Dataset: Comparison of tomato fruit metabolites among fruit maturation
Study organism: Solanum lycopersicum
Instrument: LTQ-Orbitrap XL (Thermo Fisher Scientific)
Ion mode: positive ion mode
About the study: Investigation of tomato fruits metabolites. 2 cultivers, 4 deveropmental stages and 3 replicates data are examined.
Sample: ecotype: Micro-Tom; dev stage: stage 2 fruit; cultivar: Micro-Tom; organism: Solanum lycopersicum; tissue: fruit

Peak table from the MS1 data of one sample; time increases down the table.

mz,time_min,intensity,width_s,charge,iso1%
435.306,60.80,6.2e4,22,1,27
331.284,60.80,6.2e4,20,1,20
395.255,60.80,4.2e4,20,1,22
479.394,60.82,1.2e5,47,1,28
205.633,60.82,9.7e4,22,2,22
350.258,60.82,4.6e4,16,2,43
358.244,60.82,3.8e4,16,2,41
375.249,60.82,3.8e4,22,1,21
401.248,60.85,5.8e4,22,1,18
313.274,60.85,5.5e4,22,1,25
752.443,60.85,5.3e4,18,1,35
416.275,60.85,5.2e4,24,1,19
415.237,60.85,4.3e4,29,-,-
517.350,60.88,5.5e4,56,-,-
234.132,60.92,7.0e4,22,-,-
473.324,60.92,5.1e4,58,1,29
435.368,60.98,1.7e5,47,1,27
480.426,60.98,3.8e4,49,-,-
239.149,61.01,1.3e5,55,1,11
195.123,61.25,1.5e5,57,1,9
429.298,61.25,4.0e4,43,-,-
151.096,61.28,1.5e5,55,1,6
235.176,61.28,4.6e4,15,-,-
173.030,61.28,3.8e4,1241,-,-
436.400,61.31,6.1e4,45,1,28
392.373,61.34,4.4e4,48,-,-
282.285,61.39,7.4e4,24,1,19
282.287,61.42,6.4e4,28,1,19
265.253,61.44,1.7e5,23,1,20
347.316,61.44,1.5e5,46,1,25
247.242,61.44,9.8e4,21,1,16
282.271,61.44,7.1e4,26,1,32
181.130,61.44,4.3e4,21,2,21
189.116,61.44,3.8e4,18,-,-
563.551,61.47,5.4e4,18,1,41
382.204,61.47,4.6e4,23,1,26
364.342,61.50,2.1e5,46,1,21
390.313,61.52,9.8e4,28,1,24
282.268,61.52,4.2e4,8,-,-
154.990,61.66,4.5e4,1952,-,-
107.070,61.78,4.8e4,46,-,-
102.091,61.84,2.4e5,78,-,-
372.347,61.90,1.4e5,27,1,22
235.177,62.03,8.1e4,19,-,-
235.184,62.03,6.4e4,19,-,-
270.279,62.13,9.0e4,23,-,-
515.421,62.84,5.2e4,20,1,36
102.091,63.20,2.2e5,66,-,-
354.337,63.27,1.1e5,28,1,24
102.091,63.33,2.2e5,38,-,-
235.175,63.93,5.1e4,24,-,-
235.176,64.13,6.0e4,22,-,-
102.091,64.33,2.0e5,22,-,-
102.091,65.09,1.8e5,32,-,-
414.358,65.13,8.1e4,44,1,24
235.175,65.19,4.8e4,60,-,-
102.091,65.22,1.9e5,10,-,-
235.184,66.09,6.3e4,93,-,-
235.176,66.13,7.9e4,10,-,-
545.395,66.16,6.3e4,34,1,36
513.405,66.19,2.2e5,30,1,32
517.400,66.19,6.7e4,30,1,32
561.390,66.19,6.0e4,34,1,34
527.384,66.23,6.0e4,36,1,36
499.389,66.23,3.8e4,32,-,-
102.091,66.55,2.0e5,53,-,-
387.142,66.58,3.9e4,22,2,45
682.363,66.61,4.5e4,18,1,32
871.479,66.63,6.2e4,20,1,57
379.156,66.63,5.2e4,20,2,36
738.390,66.63,4.1e4,18,1,38
1012.337,66.63,3.8e4,16,1,37
235.184,66.98,4.9e4,10,-,-
235.177,67.01,5.6e4,17,-,-
554.176,67.17,8.8e4,22,1,31
371.101,67.20,8.2e4,22,1,26
235.185,67.20,5.5e4,12,-,-
519.139,67.20,4.2e4,18,1,28
443.268,67.60,6.9e4,40,-,-
219.648,67.63,1.8e5,38,-,-
453.253,67.63,5.8e4,36,-,-
199.135,67.63,5.3e4,42,2,29
378.289,67.67,3.1e5,29,-,-
248.148,67.67,1.7e5,34,-,-
232.173,67.67,8.5e4,40,2,24
376.342,67.67,5.6e4,21,-,-
653.590,67.67,4.9e4,29,1,43
240.161,67.67,4.3e4,38,-,-
745.085,67.67,4.2e4,19,1,50
423.286,67.70,1.2e5,32,1,31
227.634,67.70,7.8e4,36,2,26
249.148,67.70,7.6e4,32,2,35
387.777,67.70,4.2e4,21,-,-
565.429,67.73,1.6e5,19,2,74
801.576,67.73,7.1e4,27,1,50
403.280,67.73,6.5e4,34,1,21
736.598,67.73,5.4e4,17,2,109
427.290,67.73,3.9e4,38,-,-
341.305,67.76,3.2e5,25,1,23
557.443,67.76,3.0e5,19,2,72
741.582,67.76,1.8e5,25,1,43
761.588,67.76,1.7e5,23,1,47
370.300,67.76,1.5e5,27,2,52
549.454,67.76,1.5e5,19,2,87
770.535,67.76,1.5e5,25,1,53
1124.682,67.76,1.5e5,50,1,37
378.791,67.76,1.4e5,25,2,27
444.306,67.76,1.0e5,34,1,27
188.000,67.76,8.6e4,32,-,-
235.184,67.76,6.1e4,17,-,-
429.279,67.76,6.0e4,38,1,21
384.347,67.76,5.5e4,34,1,34
235.176,67.76,4.9e4,17,-,-
248.649,67.76,4.6e4,38,-,-
463.337,67.79,1.3e5,32,1,28
387.275,67.79,7.0e4,21,-,-
458.232,67.79,5.9e4,36,1,32
267.268,67.79,5.6e4,34,1,24
744.583,67.79,4.5e4,19,1,73
338.342,67.82,4.7e4,36,-,-
220.150,67.85,4.6e4,38,-,-
534.937,68.01,8.6e4,1343,-,-
310.310,68.04,7.8e4,23,1,22
235.176,68.61,4.3e4,38,-,-
551.351,68.81,6.6e4,704,-,-
235.184,69.11,5.4e4,26,-,-
102.091,69.17,1.5e5,101,-,-
235.184,69.50,5.2e4,34,-,-
235.176,69.50,3.8e4,20,-,-
545.944,70.30,1.1e5,1475,-,-
535.271,70.73,6.8e4,1082,-,-
235.176,70.83,7.1e4,26,-,-
102.091,70.93,1.2e5,274,-,-
442.389,71.00,7.0e4,38,-,-
546.278,71.03,9.9e4,1311,-,-
235.185,71.17,5.0e4,16,-,-
546.613,71.43,4.5e4,790,-,-
551.853,71.43,4.2e4,642,-,-
235.184,71.70,5.3e4,75,-,-
235.176,71.70,4.2e4,46,-,-
541.281,72.19,9.0e4,1085,-,-
540.947,72.72,1.8e5,1635,-,-
540.612,72.82,2.2e5,1702,-,-
235.185,73.15,5.8e4,39,-,-
235.176,73.15,4.5e4,26,-,-
714.551,73.24,4.2e4,23,1,45
628.195,73.34,4.8e4,22,1,48
111.020,74.87,5.4e4,1123,-,-
235.177,74.91,4.4e4,33,-,-
235.184,75.08,5.1e4,114,1,9
149.023,75.18,9.5e4,30,1,8
279.159,75.18,4.3e4,32,1,16
167.034,75.18,3.8e4,28,-,-
470.420,76.44,1.4e5,26,1,28
235.176,76.81,3.9e4,30,-,-
144.982,77.74,1.2e5,300,-,-
782.570,78.15,5.9e4,22,1,47
282.021,78.39,6.7e4,813,-,-
399.347,78.79,6.3e4,82,1,27
284.018,79.61,6.1e4,849,1,14
235.184,79.82,3.9e4,17,-,-
144.982,80.57,1.5e5,162,-,-
503.334,80.60,4.4e4,527,-,-
144.982,80.78,1.5e5,12,-,-
144.982,81.32,1.6e5,48,-,-
561.376,81.43,4.1e4,607,-,-
517.350,82.32,3.9e4,527,-,-
144.982,82.39,1.8e5,39,-,-
776.232,82.66,4.3e4,16,1,60
144.982,82.69,1.7e5,14,-,-
427.378,82.86,6.0e4,22,1,23
144.982,83.00,1.9e5,18,-,-
144.982,83.41,2.1e5,33,-,-
591.387,83.47,4.5e4,700,-,-
144.982,83.64,2.3e5,22,-,-
144.982,84.24,2.9e5,34,-,-
146.980,84.24,1.4e5,345,1,4
103.956,84.24,4.5e4,290,-,-
547.360,84.24,4.4e4,656,-,-
144.982,84.41,2.5e5,16,-,-
144.982,85.46,2.2e5,14,-,-
235.184,85.62,4.2e4,33,-,-
235.185,85.82,4.8e4,8,-,-
144.982,85.92,2.1e5,18,-,-
850.251,85.92,8.8e4,14,1,66
144.982,86.44,2.0e5,19,-,-
235.185,86.47,4.6e4,29,-,-
636.577,87.05,4.1e4,35,-,-
144.982,87.24,1.9e5,54,-,-
309.004,87.47,8.7e4,3704,-,-
592.551,87.76,3.9e4,37,1,43
235.184,87.88,5.1e4,25,-,-
694.619,88.05,5.1e4,31,1,40
235.176,88.15,4.2e4,18,-,-
924.270,88.47,9.7e4,12,1,63
650.593,88.50,5.8e4,37,-,-
235.185,88.79,3.9e4,31,-,-
606.567,89.27,5.9e4,37,-,-
235.185,89.34,4.0e4,62,-,-
610.184,89.37,1.7e5,15,1,39
144.982,89.53,1.5e5,16,-,-
144.982,89.69,1.8e5,50,-,-
235.176,89.82,4.4e4,39,-,-
663.454,89.95,6.7e4,17,1,47
680.480,89.98,7.8e4,17,1,43
562.540,89.98,4.1e4,43,1,34
235.176,90.33,3.8e4,17,-,-
235.184,90.82,5.1e4,37,-,-
144.982,91.05,1.6e5,80,-,-
235.176,91.08,5.5e4,20,-,-
998.289,91.18,5.8e4,20,1,82
684.203,92.51,7.3e4,21,1,50
235.184,93.00,6.2e4,35,-,-
1139.652,93.97,1.1e5,1197,-,-
235.184,94.49,5.9e4,83,-,-
235.177,94.74,5.3e4,27,-,-
235.185,95.94,4.4e4,25,1,16
144.982,96.75,1.6e5,118,-,-
235.176,97.01,4.2e4,27,-,-
235.185,97.33,4.2e4,27,-,-
1123.678,97.71,2.7e5,739,1,67
1140.655,97.78,6.4e4,1187,-,-
111.020,97.84,1.3e5,7,-,-
494.811,97.88,1.4e5,7,-,-
302.897,97.88,8.7e4,8,-,-
137.964,97.88,6.7e4,14,-,-
343.924,97.88,5.6e4,8,-,-
165.991,97.90,3.0e5,6,-,-
223.988,97.90,2.6e5,19,-,-
111.522,97.90,2.6e5,8,-,-
207.017,97.90,2.6e5,6,-,-
291.890,97.90,2.5e5,4,-,-
100.510,97.90,2.3e5,8,-,-
113.017,97.90,1.7e5,8,-,-
115.964,97.90,1.7e5,8,-,-
143.981,97.90,1.5e5,8,-,-
124.964,97.90,1.5e5,8,-,-
125.972,97.90,1.5e5,6,-,-
140.962,97.90,1.4e5,5,-,-
145.954,97.90,1.4e5,8,-,-
181.988,97.90,1.4e5,5,-,-
167.986,97.90,1.2e5,6,-,-
178.991,97.90,1.2e5,14,-,-
354.932,97.90,1.2e5,8,1,21
188.979,97.90,1.1e5,9,-,-
273.917,97.90,1.0e5,4,-,-
209.013,97.90,9.8e4,6,-,-
579.311,97.90,9.1e4,8,2,81
112.520,97.90,8.5e4,5,-,-
138.980,97.90,8.1e4,6,-,-
100.957,97.90,7.8e4,5,-,-
330.916,97.90,7.0e4,5,-,-
126.960,97.90,6.6e4,8,-,-
158.986,97.90,6.6e4,9,-,-
313.905,97.90,6.5e4,9,-,-
127.968,97.90,5.3e4,5,-,-
226.012,97.90,4.6e4,7,-,-
100.014,97.90,4.6e4,4,-,-
570.325,97.90,4.5e4,8,2,49
112.518,97.90,4.4e4,9,-,-
187.981,97.90,4.1e4,4,-,-
182.022,97.90,4.0e4,4,-,-
142.984,97.90,4.0e4,5,-,-
580.308,97.90,3.9e4,4,-,-
114.017,97.90,3.8e4,5,-,-
181.014,97.90,3.8e4,7,-,-
271.916,97.92,1.5e5,5,-,-
251.939,97.92,1.5e5,8,-,-
102.034,97.92,1.1e5,8,-,-
291.885,97.92,1.0e5,5,-,-
201.976,97.92,6.3e4,12,-,-
205.017,97.92,5.8e4,8,-,-
117.960,97.92,5.6e4,7,-,-
306.892,97.92,4.1e4,12,-,-
138.995,97.94,3.2e5,13,1,4
287.889,97.94,3.2e5,10,1,23
169.977,97.94,1.0e5,43,-,-
253.935,97.94,7.7e4,7,-,-
300.897,97.94,7.6e4,9,-,-
559.253,97.94,6.9e4,20,3,61
328.915,97.94,4.9e4,7,-,-
233.967,97.94,4.4e4,26,-,-
175.480,97.94,3.9e4,7,-,-
122.964,97.97,2.3e5,60,-,-
249.939,97.97,2.1e5,57,-,-
195.993,97.97,1.4e5,21,-,-
182.962,97.97,1.4e5,26,-,-
154.967,97.97,8.4e4,22,-,-
110.008,97.97,5.8e4,12,-,-
251.935,97.97,4.6e4,46,-,-
152.995,97.97,4.5e4,53,-,-
183.986,97.97,4.5e4,72,1,20
111.968,97.97,4.2e4,78,-,-
111.984,97.97,4.0e4,38,-,-
535.271,97.97,4.0e4,40,-,-
165.983,97.97,3.9e4,17,-,-
540.612,97.99,1.1e5,38,1,18
183.988,97.99,9.9e4,99,-,-
578.311,97.99,8.6e4,52,-,-
140.951,97.99,4.3e4,21,-,-
126.972,97.99,3.9e4,15,-,-
172.956,98.02,2.2e5,28,1,4
199.975,98.04,7.5e4,11,-,-
541.281,98.04,4.3e4,26,-,-
128.951,98.07,9.7e4,65,-,-
558.585,98.07,7.8e4,94,-,-
545.944,98.07,6.3e4,36,3,77
192.061,98.10,1.6e5,69,-,-
247.943,98.10,1.4e5,84,-,-
540.947,98.10,9.1e4,46,-,-
578.813,98.10,5.9e4,43,-,-
275.938,98.13,5.6e4,67,-,-
534.937,98.13,4.0e4,38,-,-
173.030,98.18,2.7e5,71,-,-
147.971,98.18,5.9e4,40,-,-
558.920,98.18,5.9e4,72,-,-
122.019,98.21,6.4e4,70,-,-
608.268,98.24,9.1e4,827,-,-
605.249,98.24,5.9e4,31,1,32
199.029,98.27,1.5e5,70,-,-
235.176,98.27,5.1e4,29,-,-
235.186,98.27,5.0e4,23,-,-
150.014,98.30,1.7e5,92,-,-
419.442,98.33,6.8e4,27,-,-
104.009,98.36,5.0e4,64,-,-
419.191,98.39,7.0e4,43,2,41
235.177,98.39,4.5e4,17,-,-
145.035,98.42,1.4e5,74,-,-
563.917,98.42,3.8e4,39,-,-
235.184,98.44,6.8e4,36,-,-
185.985,98.56,6.7e4,41,-,-
176.013,98.73,6.0e4,94,-,-
185.985,99.01,6.8e4,42,-,-
235.177,99.07,4.5e4,16,-,-
154.990,99.13,2.9e5,34,-,-
235.177,99.58,4.3e4,21,-,-
198.783,99.67,3.9e4,23,-,-
